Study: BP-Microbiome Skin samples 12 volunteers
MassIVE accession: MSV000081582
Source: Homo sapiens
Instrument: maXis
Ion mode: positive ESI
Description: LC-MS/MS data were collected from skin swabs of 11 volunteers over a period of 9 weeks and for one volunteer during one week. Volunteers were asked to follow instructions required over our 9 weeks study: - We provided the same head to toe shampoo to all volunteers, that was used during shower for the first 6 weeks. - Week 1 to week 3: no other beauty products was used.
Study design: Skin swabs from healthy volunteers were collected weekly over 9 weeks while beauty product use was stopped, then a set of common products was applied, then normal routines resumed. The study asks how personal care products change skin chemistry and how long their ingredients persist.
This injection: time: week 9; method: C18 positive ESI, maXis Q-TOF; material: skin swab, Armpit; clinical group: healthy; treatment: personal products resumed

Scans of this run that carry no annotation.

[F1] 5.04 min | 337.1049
#peak_mz,RA
120.9882,33
133.0907,13
143.0348,4
149.0257,43
177.1269,46
194.9299,33
300.1406,43
337.1091,100

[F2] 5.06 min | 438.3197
#peak_mz,RA
151.1102,12
163.1512,12
230.1523,12
237.1562,13
277.2149,17
391.0409,18
395.8515,12
398.9068,11
436.2780,14
438.3232,100

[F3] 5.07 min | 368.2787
#peak_mz,RA
97.1020,35
99.0411,36
117.0929,34
139.0943,30
269.1358,34
271.9412,27
295.2461,38
301.1194,28
317.1929,30
368.2836,100

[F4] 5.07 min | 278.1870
#peak_mz,RA
179.0768,34
183.1297,49
218.1033,49
219.0732,55
219.8890,45
233.1314,70
233.2235,40
238.9474,39
261.1890,34
278.1878,100

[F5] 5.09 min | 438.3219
#peak_mz,RA
151.1102,22
163.1150,18
241.1033,17
333.0492,17
377.2141,18
384.9832,19
410.8383,17
436.2828,20
436.4157,17
438.3205,100

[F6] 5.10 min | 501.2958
#peak_mz,RA
109.1029,25
164.1531,22
251.1827,36
305.2314,32
323.2724,27
382.2461,23
384.7025,26
428.7215,27
460.1307,23
501.2942,100

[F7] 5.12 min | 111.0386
#peak_mz,RA
74.9733,59
100.0327,16
102.0328,91
109.0344,100

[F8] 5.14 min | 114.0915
#peak_mz,RA
94.5432,15
114.0904,100

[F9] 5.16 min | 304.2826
#peak_mz,RA
113.0625,82
191.1378,71
239.2025,77
241.2700,91
268.2625,100
268.8326,48
286.2722,79

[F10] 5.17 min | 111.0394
#peak_mz,RA
74.9751,53
88.0210,100
95.0522,53
99.0114,86
101.9204,18
111.0384,68

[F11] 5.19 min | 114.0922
#peak_mz,RA
113.0373,14
113.0584,34
114.0913,100

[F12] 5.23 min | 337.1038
#peak_mz,RA
121.0624,45
125.0982,46
127.0736,48
132.9851,40
200.8553,30
208.9074,27
319.2961,34
334.8835,26
335.2110,42
337.1084,100

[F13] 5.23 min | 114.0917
#peak_mz,RA
114.0913,100

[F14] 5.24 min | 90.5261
#peak_mz,RA
84.4721,3
88.0230,100

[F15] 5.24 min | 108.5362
#peak_mz,RA
89.5373,26
90.9481,25
96.0100,25
97.0275,33
98.5110,100

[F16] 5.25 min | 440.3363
#peak_mz,RA
155.0824,15
163.0572,14
239.0611,16
267.7905,15
277.1685,14
280.2382,16
305.1689,16
392.7015,17
423.2726,22
440.3367,100

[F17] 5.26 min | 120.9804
#peak_mz,RA
79.0192,62
82.0218,62
84.9625,63
88.0218,100
103.1362,19
118.1234,6

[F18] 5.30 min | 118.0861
#peak_mz,RA
90.0630,9
118.0867,100

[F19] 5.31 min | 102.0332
#peak_mz,RA
79.0181,100
80.0178,32
88.0240,81
100.0347,70

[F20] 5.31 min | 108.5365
#peak_mz,RA
87.8730,20
89.5054,46
90.9518,34
97.5158,44
98.5125,100
99.5105,42

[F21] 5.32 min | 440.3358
#peak_mz,RA
109.0988,28
113.0965,27
147.1171,43
153.1322,26
164.9309,23
382.2773,24
401.8543,31
425.0742,25
438.3323,41
440.3337,100

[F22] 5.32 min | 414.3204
#peak_mz,RA
85.0285,14
107.0899,12
119.0838,11
133.0975,12
209.1174,11
228.1212,11
294.0007,13
329.2112,12
408.2154,12
414.3234,100

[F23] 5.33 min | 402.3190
#peak_mz,RA
133.1067,19
144.1043,27
162.1143,23
197.0785,22
217.1678,31
227.0476,20
276.1370,18
384.2776,18
387.2035,24
402.3223,100

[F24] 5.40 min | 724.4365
#peak_mz,RA
175.1483,11
207.0986,8
236.8870,8
308.8996,8
310.2346,9
433.2364,7
437.1923,100
438.1924,30
439.1978,8
581.3630,7

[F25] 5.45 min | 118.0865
#peak_mz,RA
98.0091,23
118.0861,100

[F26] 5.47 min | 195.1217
#peak_mz,RA
123.0875,24
135.0471,73
151.0907,39
163.0446,51
175.9779,59
176.9814,100

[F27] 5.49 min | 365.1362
#peak_mz,RA
99.0826,42
107.0497,36
189.1314,33
237.2175,57
239.1503,36
293.1594,35
300.8815,34
311.2589,47
347.3148,32
365.1359,100

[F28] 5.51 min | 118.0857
#peak_mz,RA
106.5413,11
118.0869,100

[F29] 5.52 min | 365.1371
#peak_mz,RA
167.1491,43
237.2245,58
239.1286,100
247.2692,66
257.1390,38
272.9648,43
275.1433,45
314.0390,40
325.6678,38
365.1342,57

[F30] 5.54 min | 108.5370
#peak_mz,RA
96.0139,36
97.5098,47
98.5095,100
105.5157,45

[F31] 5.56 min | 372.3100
#peak_mz,RA
85.0284,16
162.1117,15
193.1935,17
208.1668,17
239.1686,23
312.2346,15
355.2031,15
359.6892,18
370.2925,43
372.3065,100

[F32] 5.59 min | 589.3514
#peak_mz,RA
149.0596,12
181.0240,13
259.1113,13
288.9337,12
289.1438,100
290.1436,34
306.1733,15
307.1529,14
359.1421,18
399.2443,15

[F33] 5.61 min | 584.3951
#peak_mz,RA
202.0150,9
283.8739,9
284.1879,100
285.1930,22
287.1994,10
301.2149,14
365.2831,9
514.3676,9
564.3912,9
582.3264,9

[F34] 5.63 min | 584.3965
#peak_mz,RA
230.1250,12
268.1679,17
283.9810,17
284.1880,100
285.1918,15
289.1769,14
301.2234,13
337.0953,15
533.3030,12
581.2330,12

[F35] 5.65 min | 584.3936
#peak_mz,RA
86.0451,53
109.0343,39
165.1452,51
284.1898,100
285.1874,53
286.1899,39
337.1062,56
337.1938,39
381.9854,43
457.0907,42

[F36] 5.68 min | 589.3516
#peak_mz,RA
171.1068,40
245.0638,37
280.1580,36
281.0738,35
289.1420,100
311.1426,38
363.2188,44
416.8348,39
503.0951,44
555.0550,36

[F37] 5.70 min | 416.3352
#peak_mz,RA
90.9783,42
119.0888,56
261.2208,43
305.9539,40
312.9547,53
331.0312,39
359.1312,60
361.2666,37
376.8856,39
416.3400,100

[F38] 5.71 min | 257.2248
#peak_mz,RA
109.8412,23
120.9880,41
121.9520,5
133.0840,51
203.1777,50
239.1469,100

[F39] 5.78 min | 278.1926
#peak_mz,RA
95.0889,47
142.0924,40
176.9786,61
177.9425,48
179.0873,37
180.1503,43
218.1031,51
220.9306,44
235.1855,39
278.1936,100

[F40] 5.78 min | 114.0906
#peak_mz,RA
75.0042,18
114.0909,100

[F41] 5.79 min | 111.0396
#peak_mz,RA
97.0255,51
99.0192,75
100.0307,100

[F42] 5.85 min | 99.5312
#peak_mz,RA
88.0217,42
89.0302,44
99.5315,100

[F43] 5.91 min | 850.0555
#peak_mz,RA
139.0732,48
167.0694,46
265.1037,44
392.0123,52
444.8823,46
543.9882,47
592.2213,48
699.1100,47
808.0057,100
847.4353,53

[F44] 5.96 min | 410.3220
#peak_mz,RA
140.0665,13
159.0802,24
190.0372,14
249.1953,13
287.1915,15
351.2587,27
352.2667,17
355.1451,19
395.2880,17
410.3242,100

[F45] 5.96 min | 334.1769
#peak_mz,RA
95.9243,22
149.0587,29
245.9455,14
252.2043,13
252.7508,21
253.2138,100
254.2208,29
271.2202,13
315.2520,19
332.1969,15

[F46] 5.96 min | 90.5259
#peak_mz,RA
88.0269,100

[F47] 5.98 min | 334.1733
#peak_mz,RA
113.1006,14
149.0620,30
150.0652,14
151.1007,17
225.1016,12
253.2131,100
254.2180,26
259.1656,11
274.2208,9
294.2470,12

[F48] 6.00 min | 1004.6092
#peak_mz,RA
248.2541,30
253.2128,100
316.1739,19
328.2162,25
333.1688,22
355.1516,47
367.1429,19
385.1607,19
579.3636,20
681.3044,22

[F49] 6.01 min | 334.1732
#peak_mz,RA
150.0619,22
169.1908,18
253.2131,100
254.2148,40
254.7744,5
255.0473,5
291.2020,9
293.1252,13
316.1562,18
319.2815,11

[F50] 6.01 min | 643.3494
#peak_mz,RA
191.1020,29
253.2145,100
254.2175,37
295.1913,25
328.2206,27
337.0990,29
463.2742,27
483.4407,27
544.2757,31
641.4110,29

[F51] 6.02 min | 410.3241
#peak_mz,RA
99.0826,32
159.0747,42
219.2085,30
289.1432,26
351.2470,27
367.1449,28
385.1566,56
395.2888,100
396.2734,44
398.7717,32

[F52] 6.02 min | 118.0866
#peak_mz,RA
100.0228,17
118.0857,100

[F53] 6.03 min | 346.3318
#peak_mz,RA
95.0890,26
101.0573,36
163.0800,27
201.1598,34
232.2376,32
248.2581,100
249.2551,32
311.1851,28
327.2698,32
346.3365,66

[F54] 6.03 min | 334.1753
#peak_mz,RA
105.0365,17
149.0591,21
150.0606,19
218.0475,16
223.0994,16
253.2166,100
253.2505,22
254.2211,34
293.0266,17
332.1826,20

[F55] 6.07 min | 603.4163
#peak_mz,RA
89.0591,46
133.0864,100
134.0900,46
161.1185,49
177.1131,45
358.1488,46
393.1308,43
594.8780,57
595.4055,45
603.4103,83

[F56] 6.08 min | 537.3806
#peak_mz,RA
85.1036,51
90.1101,59
133.0882,78
151.1174,59
221.1345,52
273.2407,53
335.2146,62
355.1492,100
458.7857,67
527.5160,65

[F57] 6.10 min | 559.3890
#peak_mz,RA
86.1077,44
207.1439,45
227.1370,51
269.0407,56
329.2286,48
338.2639,45
370.0702,55
423.3416,48
551.3892,100
551.8981,48

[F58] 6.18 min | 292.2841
#peak_mz,RA
107.0711,29
166.0971,21
173.0917,30
221.1170,18
250.9402,27
275.2532,100
276.8146,8
277.2579,29
278.1259,21
287.1288,8

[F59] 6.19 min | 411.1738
#peak_mz,RA
101.0573,37
151.0907,40
287.1858,72
295.2701,40
321.2312,41
331.2091,51
349.2198,58
393.1588,99
396.3065,44
411.1696,100

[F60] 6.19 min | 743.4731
#peak_mz,RA
107.0685,24
155.0974,22
275.2573,94
372.2413,100
393.1548,37
399.1805,35
400.1851,29
442.7970,21
644.5254,21
724.5142,22
